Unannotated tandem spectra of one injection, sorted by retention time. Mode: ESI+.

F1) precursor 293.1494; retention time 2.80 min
130.086 410
136.075 152
147.044 21
247.109 23
261.087 19
261.122 39
275.104 40
275.139 94
276.124 25
293.151 999

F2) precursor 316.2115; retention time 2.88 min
102.091 974
123.116 284
128.107 44
184.169 41
316.215 999

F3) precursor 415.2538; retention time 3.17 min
86.096 667
134.031 310
156.112 329
164.154 319
172.107 963
285.190 999
303.087 314
383.130 297
397.141 811
397.205 385

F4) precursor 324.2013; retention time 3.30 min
265.119 431
275.104 697
279.138 415
280.153 452
292.114 456
293.115 880
293.150 532
306.135 999
307.131 887
307.166 504

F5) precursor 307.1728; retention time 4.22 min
185.136 999
186.139 83
307.172 846

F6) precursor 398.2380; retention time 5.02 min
253.111 277
380.262 999

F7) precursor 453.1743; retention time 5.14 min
86.014 15
177.107 16
177.854 16
231.012 16
238.769 17
251.811 17
276.245 18
370.865 17
384.221 18
453.174 999

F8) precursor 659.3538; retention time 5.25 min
176.106 178
206.117 27
234.111 35
585.351 233
659.352 999

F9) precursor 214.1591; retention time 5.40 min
214.159 999

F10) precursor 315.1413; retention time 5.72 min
161.107 12
227.107 7
241.123 8
243.120 6
255.104 7
255.137 14
284.220 11
287.140 9
297.151 8
315.141 999

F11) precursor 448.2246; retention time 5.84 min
257.720 125
387.174 140
417.116 180
448.223 999

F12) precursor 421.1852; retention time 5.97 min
145.133 81
343.116 37
361.131 38
363.160 40
375.137 37
377.155 66
389.118 48
389.163 41
403.176 52
421.189 999

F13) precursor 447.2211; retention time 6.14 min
184.133 8
403.172 11
415.141 10
429.191 8
447.215 999

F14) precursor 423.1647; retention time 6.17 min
121.039 23
153.066 29
379.170 18
391.135 56
391.187 39
405.198 19
423.160 999

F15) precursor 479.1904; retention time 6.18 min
235.096 12
417.189 11
419.122 12
419.171 15
435.160 14
443.186 27
447.165 32
447.320 14
461.175 20
479.195 999

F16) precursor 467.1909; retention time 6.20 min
449.240 33
467.196 999

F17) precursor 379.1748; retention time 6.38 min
259.132 121
273.147 114
287.128 120
301.143 159
319.155 127
329.138 98
333.171 95
347.151 125
361.165 124
379.170 999

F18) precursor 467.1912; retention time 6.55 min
153.051 71
170.055 17
237.966 12
357.134 27
403.120 108
423.197 20
435.162 38
449.265 30
456.002 12
467.193 999

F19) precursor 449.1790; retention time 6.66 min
149.183 11
375.144 11
387.178 9
389.166 12
405.187 19
417.148 21
431.167 18
431.999 9
449.175 999

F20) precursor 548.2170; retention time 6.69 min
122.096 313
164.106 43
182.117 999
488.190 47
548.209 446

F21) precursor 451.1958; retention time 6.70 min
121.040 991
139.051 591
279.169 492
296.349 440
357.200 508
389.192 399
407.164 765
419.129 999
419.171 799
433.229 879

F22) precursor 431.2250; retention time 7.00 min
359.203 23
431.223 999

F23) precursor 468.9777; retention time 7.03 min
169.013 56
174.067 121
175.075 47
176.078 6
186.015 18
300.971 10
324.062 7
326.950 12
342.072 13
468.976 999

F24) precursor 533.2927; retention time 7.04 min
533.291 999

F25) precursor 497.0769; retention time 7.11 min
114.933 443
147.848 459
211.147 763
225.161 475
241.121 497
267.301 443
284.298 469
341.291 451
465.170 999
479.996 922

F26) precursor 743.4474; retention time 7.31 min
136.032 16
148.166 16
151.978 16
212.164 42
277.318 16
517.313 16
689.408 24
707.414 54
725.434 219
743.448 999

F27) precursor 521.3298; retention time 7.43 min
521.185 107
521.328 999

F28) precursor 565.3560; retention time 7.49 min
564.337 13
565.229 146
565.354 999

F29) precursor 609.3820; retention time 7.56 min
95.049 62
127.971 59
175.112 83
184.073 80
354.051 84
377.705 85
477.440 72
527.246 65
591.235 116
609.381 999

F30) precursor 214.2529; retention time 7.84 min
214.075 24
214.252 999

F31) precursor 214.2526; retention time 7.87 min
213.070 116
214.075 109
214.158 19
214.252 999

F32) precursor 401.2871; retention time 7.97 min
143.117 10
295.167 5
309.147 6
323.163 6
327.158 5
341.173 9
351.157 5
369.131 5
369.167 8
401.286 999

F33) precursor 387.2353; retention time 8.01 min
115.086 13
129.102 7
309.155 5
327.159 11
355.153 8
355.191 6
369.169 5
369.206 7
369.310 5
387.234 999

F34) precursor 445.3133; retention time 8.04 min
307.133 31
325.143 27
353.175 30
367.153 30
371.186 35
385.202 36
401.191 34
413.156 39
413.200 33
445.312 999

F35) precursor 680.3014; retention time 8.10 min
156.101 290
282.206 921
310.200 345
322.236 306
438.111 670
460.340 212
478.354 203
516.366 804
534.377 999
552.393 706

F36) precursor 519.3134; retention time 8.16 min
518.303 16
518.362 14
519.213 137
519.313 999

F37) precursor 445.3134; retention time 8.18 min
275.108 52
339.156 40
353.173 41
367.192 42
385.198 69
401.187 42
413.156 39
413.197 48
427.205 39
445.315 999

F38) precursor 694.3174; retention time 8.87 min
170.117 396
210.148 130
296.220 151
324.216 385
460.338 83
530.382 166
548.392 999
566.404 954
676.298 114
694.307 374

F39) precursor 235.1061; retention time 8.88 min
111.053 213
151.039 523
152.042 28
235.106 999

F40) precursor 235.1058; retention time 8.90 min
111.053 173
151.039 465
152.042 19
235.106 999

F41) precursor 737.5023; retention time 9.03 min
737.500 999
737.613 28
737.662 27

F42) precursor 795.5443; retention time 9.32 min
209.150 6
795.541 999

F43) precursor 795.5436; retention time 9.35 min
795.541 999

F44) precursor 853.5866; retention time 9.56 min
603.395 6
853.583 999

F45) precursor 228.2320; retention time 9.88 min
210.186 19
228.231 999

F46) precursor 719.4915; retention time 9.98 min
719.488 999

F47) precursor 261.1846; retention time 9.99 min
57.070 105
161.096 92
177.091 102
203.106 40
205.122 56
218.130 87
219.137 59
219.174 29
233.153 65
261.186 999

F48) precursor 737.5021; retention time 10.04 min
737.499 999

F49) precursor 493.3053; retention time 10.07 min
457.327 999
458.330 153
493.304 340

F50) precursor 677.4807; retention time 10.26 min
677.479 999

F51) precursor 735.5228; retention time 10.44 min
735.520 999

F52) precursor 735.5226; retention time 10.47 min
735.520 999
735.631 33
735.683 33

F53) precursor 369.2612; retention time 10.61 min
368.113 6
368.192 12
368.259 7
368.424 222
369.118 24
369.260 999
369.297 143
369.426 70

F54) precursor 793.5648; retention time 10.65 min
793.562 999
793.690 28
793.745 32

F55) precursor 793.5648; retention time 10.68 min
145.102 5
793.562 999

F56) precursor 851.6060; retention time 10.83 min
851.603 999
851.740 40
851.805 35

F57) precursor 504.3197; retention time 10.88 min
89.059 112
89.953 115
109.101 120
117.054 228
133.085 229
193.089 103
220.176 98
236.102 149
427.173 107
504.319 999

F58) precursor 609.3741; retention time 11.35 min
267.192 70
279.060 540
323.086 160
329.229 999
373.255 185
409.195 192
609.371 495

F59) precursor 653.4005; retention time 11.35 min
267.192 60
279.059 547
285.202 110
323.085 877
329.228 725
365.168 70
373.254 999
409.194 121
453.220 114
653.396 899

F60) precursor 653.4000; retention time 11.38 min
267.191 82
279.059 668
285.203 129
323.085 818
329.229 946
365.169 112
373.255 914
409.194 140
453.221 104
653.397 999

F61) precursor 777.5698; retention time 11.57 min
777.567 999
777.688 33
777.742 29

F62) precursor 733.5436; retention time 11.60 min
732.570 19
733.541 999

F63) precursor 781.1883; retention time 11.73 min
94.037 60
124.036 67
127.924 76
291.133 65
435.966 67
491.460 67
548.419 66
665.406 69
776.362 61
781.184 999

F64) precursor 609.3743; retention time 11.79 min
146.981 62
235.034 240
279.059 447
285.203 492
323.085 112
329.229 857
365.169 223
373.255 137
409.195 162
609.371 999

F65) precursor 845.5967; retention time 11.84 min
62.004 5
300.816 6
349.386 5
398.350 6
439.120 5
456.517 5
498.890 6
808.437 6
810.198 5
845.592 999

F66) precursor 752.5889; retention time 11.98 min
171.138 67
199.169 215
227.200 999
255.231 223
283.263 60

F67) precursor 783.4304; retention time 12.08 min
270.985 112
273.179 97
329.026 45
555.219 999
556.223 206
783.427 447

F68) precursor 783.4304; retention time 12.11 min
270.985 103
273.179 92
329.026 49
555.219 999
556.222 242
783.426 451

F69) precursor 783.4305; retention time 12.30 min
270.985 100
273.179 89
329.027 49
555.219 999
556.222 232
783.426 437

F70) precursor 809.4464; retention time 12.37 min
270.985 152
273.180 79
299.195 92
329.027 113
555.218 999
581.234 748
809.438 763

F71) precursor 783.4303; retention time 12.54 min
270.985 90
273.179 95
329.026 59
555.218 999
556.222 143
783.426 473

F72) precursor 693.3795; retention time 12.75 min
621.425 112
643.380 110
657.399 999

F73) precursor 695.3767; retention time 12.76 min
621.422 83
622.426 47
623.424 51
643.384 67
645.381 130
657.399 435
658.402 267
659.398 999
660.400 267
695.370 102

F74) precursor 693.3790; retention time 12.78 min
227.200 479
228.203 244
255.231 478
256.235 325
621.418 82
627.346 40
643.382 122
657.400 999

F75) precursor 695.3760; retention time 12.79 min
63.940 55
178.064 55
258.011 54
408.844 54
503.901 57
610.434 135
621.416 122
645.371 117
657.401 399
659.397 999

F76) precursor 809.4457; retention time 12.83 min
270.985 220
273.180 108
288.995 42
299.195 127
329.026 106
555.218 999
581.234 823
809.440 730

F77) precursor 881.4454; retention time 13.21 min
270.985 248
321.178 84
323.194 126
329.028 154
579.216 53
603.218 999
605.233 687
881.440 727

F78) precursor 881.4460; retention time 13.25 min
270.985 295
288.994 45
321.180 113
323.196 143
329.026 187
603.218 999
605.234 655
881.440 684

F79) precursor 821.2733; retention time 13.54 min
305.244 259
341.221 999
343.219 478
409.247 550
445.224 235
447.220 491
501.428 227
621.424 435
623.424 222
659.396 269

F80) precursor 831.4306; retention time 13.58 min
270.985 185
273.180 68
321.178 114
329.027 107
555.218 999
603.218 531
831.425 695

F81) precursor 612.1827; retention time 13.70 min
91.057 375
167.055 315
239.094 524
241.091 272
299.061 387
301.058 336
355.069 643
356.069 391
357.067 999
420.992 213

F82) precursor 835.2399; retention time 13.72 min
167.055 666
239.094 988
240.095 493
299.061 999
300.062 810
301.058 606
355.069 700
356.069 905
357.067 742
360.027 428

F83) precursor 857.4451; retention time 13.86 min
270.985 148
273.180 42
329.027 87
347.193 99
555.219 999
629.234 229
857.442 515

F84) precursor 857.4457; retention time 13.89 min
270.985 142
273.179 51
329.027 74
347.193 98
555.218 999
556.222 58
629.234 212
857.440 458

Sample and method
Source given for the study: environmental samples
Instrument: LTQ Orbitrap Elite
Run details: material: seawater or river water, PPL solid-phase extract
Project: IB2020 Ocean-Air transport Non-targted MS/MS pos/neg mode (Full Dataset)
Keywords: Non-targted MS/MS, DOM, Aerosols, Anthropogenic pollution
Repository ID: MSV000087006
